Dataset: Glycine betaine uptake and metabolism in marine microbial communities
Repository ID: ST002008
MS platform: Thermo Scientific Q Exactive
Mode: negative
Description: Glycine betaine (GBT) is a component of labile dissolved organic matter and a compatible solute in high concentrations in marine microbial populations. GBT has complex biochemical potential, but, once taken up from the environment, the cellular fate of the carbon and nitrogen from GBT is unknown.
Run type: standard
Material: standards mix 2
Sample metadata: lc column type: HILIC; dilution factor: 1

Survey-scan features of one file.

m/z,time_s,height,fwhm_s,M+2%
131.0704,353,2.6e5,32,-
61.0047,354,2.9e5,16,-
307.0620,354,1.4e5,18,-
239.1403,354,9.5e4,11,-
60.9781,354,2.0e5,23,-
371.0090,355,1.8e5,29,-
154.0865,355,1.3e5,20,-
265.0446,356,6.6e5,23,-
129.0911,357,1.6e5,70,-
279.0392,358,1.9e5,24,-
63.9995,358,1.7e5,13,-
110.0236,358,1.5e5,22,-
509.1144,358,1.4e5,11,-
187.0608,359,5.1e5,36,-
60.9672,359,4.5e5,9,-
81.0446,359,2.5e5,43,-
322.9889,359,1.6e5,28,-
244.0658,360,2.9e5,26,-
305.0370,361,4.0e5,29,-
372.1053,361,3.4e5,30,-
61.0034,361,2.2e5,19,-
487.1324,362,2.8e5,14,-
138.0188,362,1.2e5,7,-
61.0273,363,3.1e5,13,-
60.8695,364,6.2e5,8,-
360.9987,364,3.3e5,29,-
104.0423,367,3.0e5,21,-
143.0705,367,2.5e5,38,-
61.0091,367,1.9e5,24,-
227.2016,368,2.0e5,49,-
117.0547,369,3.5e5,36,-
324.9870,371,1.2e5,6,-
100.0029,372,1.3e5,9,-
65.0134,373,3.8e5,7,-
134.0351,373,2.9e5,14,-
105.0447,373,2.6e5,7,-
131.0354,373,2.6e5,6,-
171.0667,373,2.2e5,7,-
118.0401,373,2.1e5,11,-
133.0510,373,2.1e5,10,-
130.0402,373,1.6e5,5,-
159.0662,373,1.4e5,10,-
97.0397,374,1.2e5,9,-
61.0056,375,1.9e5,15,-
215.0740,376,1.9e5,28,-
122.9665,376,1.6e5,56,-
312.0774,376,1.6e5,14,-
61.0359,377,2.5e5,29,-
228.0314,377,1.9e5,35,-
100.0394,377,1.2e5,5,-
186.0256,377,1.1e5,8,-
118.9259,377,9.5e4,6,-
61.0042,378,6.2e5,4,-
96.0081,379,1.5e5,13,-
214.0805,379,1.8e5,33,-
210.0591,380,1.8e5,29,-
99.0077,380,1.5e5,29,-
228.9318,381,1.7e5,20,-
103.9979,382,1.4e5,40,-
115.0026,382,1.3e5,6,-
171.0668,383,1.9e5,11,-
138.0188,384,1.2e5,8,-
158.0075,385,1.9e5,42,-
89.0233,385,1.5e5,54,-
83.0127,385,1.5e5,8,-
145.0511,386,4.6e5,21,-
91.0291,386,4.2e5,8,-
150.0665,386,2.7e5,6,-
163.0618,386,2.2e5,11,-
129.0183,386,1.6e5,50,-
111.0554,386,1.5e5,7,-
136.0507,387,1.5e5,10,-
194.9055,387,1.5e5,9,-
193.0502,388,1.9e5,47,-
120.0557,388,3.4e5,11,-
131.0354,388,3.1e5,7,-
107.0434,388,2.5e5,7,-
159.0665,388,1.8e5,5,-
147.0669,388,1.5e5,7,-
146.0714,388,1.3e5,8,-
125.0347,390,1.3e5,14,-
337.0163,396,2.4e5,19,-
96.0080,396,1.2e5,6,-
293.0521,397,4.1e5,15,-
197.0053,397,3.3e5,25,-
315.0342,397,3.1e5,14,-
136.0336,397,2.6e5,25,-
239.1401,397,1.2e5,38,-
91.0290,398,4.6e5,10,-
92.0243,398,4.6e5,12,-
148.0507,398,2.9e5,7,-
150.0664,398,2.6e5,5,-
65.0133,398,2.4e5,7,-
130.0401,398,2.0e5,8,-
134.0351,398,2.0e5,19,-
159.0664,398,1.9e5,8,-
118.0400,398,1.5e5,5,-
125.0346,398,1.5e5,6,-
162.0667,398,1.3e5,5,-
177.0398,398,1.2e5,10,-
133.0511,398,1.1e5,6,-
238.1278,398,1.1e5,6,-
138.0188,398,9.5e4,7,-
132.0557,398,6.1e5,5,-
234.9565,398,1.1e5,5,-
94.9919,399,1.2e5,10,-
61.0051,400,2.2e5,19,-
110.0349,400,1.5e5,13,-
186.0779,400,1.5e5,7,-
60.9671,401,6.8e5,10,-
262.9777,401,1.2e5,5,-
87.0076,402,1.1e5,15,-
220.0086,403,1.4e5,20,-
60.9665,404,6.1e5,6,-
215.0740,404,1.7e5,11,-
215.0034,404,1.2e5,16,-
302.9703,405,1.1e5,19,-
63.9995,408,1.4e5,10,-
177.0398,409,9.2e4,5,-
61.0359,410,2.2e5,11,-
71.0127,410,1.5e5,5,-
138.0663,411,1.6e5,18,-
91.0291,412,6.6e5,4,-
120.0557,412,6.5e5,4,-
118.0400,412,6.1e5,5,-
105.0447,412,5.8e5,8,-
157.0512,412,5.1e5,5,-
130.0402,412,4.5e5,6,-
121.0509,412,4.2e5,6,-
171.0670,412,3.8e5,8,-
133.0511,412,3.5e5,6,-
134.0351,412,2.9e5,11,-
150.0665,412,2.9e5,6,-
136.0507,412,2.8e5,15,-
114.0186,413,1.4e5,6,-
237.1245,414,4.6e5,172,-
228.9318,414,1.4e5,8,-
128.0343,415,1.7e5,105,-
101.0043,415,1.3e5,17,-
210.0592,415,1.1e5,7,-
61.0032,416,3.4e5,11,-
60.9802,416,3.4e5,6,-
107.0434,416,2.7e5,8,-
96.0556,416,1.4e5,6,-
107.0241,416,1.3e5,8,-
94.9920,416,1.2e5,15,-
101.0419,417,1.4e5,15,-
60.9474,418,2.5e5,12,-
211.9996,420,2.4e5,17,-
105.9348,420,1.5e5,30,-
226.0542,420,1.9e5,22,-
88.0028,420,1.8e5,46,-
215.0740,420,1.5e5,21,-
63.9995,420,1.5e5,10,-
60.9789,421,2.3e5,22,-
80.9156,421,1.4e5,13,-
82.0399,422,4.5e5,3,-
82.0287,422,3.4e5,13,-
68.0130,422,2.5e5,28,-
65.9973,422,2.3e5,10,-
194.9055,422,2.1e5,34,-
367.0046,423,1.9e5,11,-
122.9665,423,1.4e5,6,-
193.9889,423,1.2e5,7,-
299.9541,424,1.4e5,7,-
129.0911,426,1.9e5,28,-
233.9818,426,1.8e5,14,-
121.0509,427,2.6e5,10,-
111.0189,427,2.3e5,7,-
100.0030,428,1.4e5,12,-
213.0729,429,1.7e5,28,-
76.9688,429,1.5e5,41,-
193.0501,429,9.9e4,6,-
65.0134,432,4.0e5,10,-
99.0190,432,1.5e5,13,-
61.0271,433,3.0e5,55,-
61.0041,433,1.6e5,5,-
130.0401,435,5.3e5,8,-
118.0400,435,3.2e5,13,-
228.0261,435,2.2e5,44,-
117.0546,435,1.7e5,32,-
319.9883,435,1.5e5,16,-
79.9561,436,3.2e5,15,-
106.9797,436,2.5e5,22,-
146.9725,436,2.5e5,13,-
103.9979,436,2.2e5,30,-
284.2681,436,1.4e5,12,-
86.0236,437,3.4e5,15,-
100.7624,437,1.9e5,19,-
186.9653,437,1.5e5,15,-
100.9702,437,1.2e5,9,-
125.9898,438,1.7e5,12,-
214.0809,439,1.4e5,9,-
129.0183,439,1.1e5,8,-
105.9348,441,2.4e5,19,-
99.9247,441,1.9e5,44,-
144.9568,441,1.7e5,18,-
103.0298,442,2.2e5,27,-
209.9687,443,2.8e5,19,-
82.0287,444,5.8e5,5,-
